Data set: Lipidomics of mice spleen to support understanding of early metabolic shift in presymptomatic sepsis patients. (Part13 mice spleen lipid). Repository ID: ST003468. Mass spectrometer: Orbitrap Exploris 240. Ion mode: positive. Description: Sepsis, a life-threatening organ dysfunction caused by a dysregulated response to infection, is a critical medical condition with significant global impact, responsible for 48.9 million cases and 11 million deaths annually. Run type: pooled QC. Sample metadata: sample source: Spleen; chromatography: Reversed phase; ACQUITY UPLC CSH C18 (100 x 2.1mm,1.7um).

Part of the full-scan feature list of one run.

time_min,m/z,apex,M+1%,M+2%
13.77,1026.284,5.4e5,88,76
13.77,1042.226,5.1e5,-,-
13.77,1193.238,3.3e5,-,-
13.78,889.233,3.1e6,-,-
13.78,890.233,3.1e6,86,51
13.78,1132.274,2.6e6,102,-
13.78,1447.159,2.3e6,128,95
13.78,659.502,1.8e6,42,21
13.78,688.612,1.4e6,39,-
13.78,817.192,8.0e5,-,-
13.78,1023.218,7.8e5,95,91
13.78,1244.176,6.6e5,-,-
13.78,848.273,5.3e5,-,-
13.78,951.281,4.9e5,-,-
13.78,1264.343,3.7e5,-,-
13.78,628.195,3.5e5,-,-
13.78,834.221,3.3e5,-,-
13.79,818.194,9.2e5,71,43
13.79,1269.199,8.1e5,-,-
13.79,1001.288,6.5e5,-,-
13.79,680.619,5.0e5,-,-
13.79,339.290,4.9e5,-,-
13.79,288.922,4.8e5,-,-
13.79,764.640,4.4e5,-,-
13.79,1462.210,4.3e5,68,-
13.79,1403.301,4.1e5,-,-
13.79,603.535,3.7e5,-,-
13.79,907.247,3.3e5,-,-
13.80,1222.327,6.7e5,99,-
13.80,1347.239,5.4e5,-,-
13.80,746.326,4.1e5,-,-
13.80,1100.300,3.2e5,-,-
13.81,1058.256,4.5e6,100,99
13.81,1115.320,9.2e5,-,-
13.81,848.718,5.6e5,-,-
13.81,1087.285,4.8e5,88,-
13.81,1086.281,3.6e5,-,-
13.82,868.679,1.7e6,61,20
13.82,1189.342,4.1e5,-,-
13.82,1197.138,3.9e5,-,-
13.83,594.582,3.5e6,43,13
13.83,620.598,2.1e6,47,-
13.83,616.564,1.9e6,56,-
13.83,576.572,1.6e6,44,-
13.83,642.580,1.2e6,49,-
13.83,774.601,9.8e5,47,-
13.83,1370.163,9.1e5,97,-
13.83,667.671,8.9e5,-,-
13.83,602.588,7.1e5,-,-
13.83,1198.140,7.0e5,76,60
13.83,1110.398,5.4e5,-,-
13.83,693.687,5.1e5,-,-
13.83,1348.237,3.8e5,-,-
13.84,1204.240,3.0e6,100,98
13.84,1218.256,2.3e6,111,-
13.84,1144.221,2.1e6,50,32
13.84,1143.222,1.8e6,-,-
13.84,1142.221,1.5e6,-,-
13.84,1257.107,1.5e6,124,-
13.84,1116.331,1.3e6,-,-
13.84,1103.319,1.2e6,-,-
13.84,1203.227,6.7e5,-,-
13.84,696.240,6.1e5,-,-
13.84,1426.228,5.8e5,126,-
13.84,1202.226,5.4e5,-,-
13.84,1262.192,5.1e5,-,-
13.84,1101.303,4.3e5,-,-
13.84,624.237,3.8e5,-,-
13.84,1432.230,3.6e5,-,-
13.84,1174.286,3.5e5,-,-
13.85,1278.223,4.4e6,112,-
13.85,848.638,1.9e6,55,34
13.85,792.670,1.5e6,54,-
13.85,1159.364,1.3e6,81,66
13.85,1134.348,1.3e6,-,-
13.85,1040.251,9.6e5,77,-
13.85,1158.362,9.1e5,-,-
13.85,1039.251,8.7e5,-,-
13.85,883.770,7.3e5,-,-
13.85,837.681,7.3e5,54,-
13.85,1245.128,6.8e5,59,-
13.85,1263.192,6.8e5,-,-
13.85,951.196,4.7e5,-,-
13.85,1307.257,4.3e5,86,-
13.85,894.636,3.9e5,-,-
13.86,1324.324,1.0e6,75,63
13.86,800.616,5.6e5,-,-
13.86,869.755,5.5e5,-,-
13.86,950.802,3.9e5,-,-
13.86,610.184,3.5e5,-,-
13.86,371.241,3.3e5,-,-
13.88,1444.382,2.9e6,138,-
13.88,664.588,1.9e6,50,25
13.88,789.685,1.9e6,44,-
13.88,708.512,1.7e6,-,-
13.88,1270.262,1.7e6,54,-
13.88,669.544,1.1e6,42,-
13.88,723.532,9.1e5,35,-
13.88,1071.234,7.8e5,65,53
13.88,766.656,7.4e5,-,-
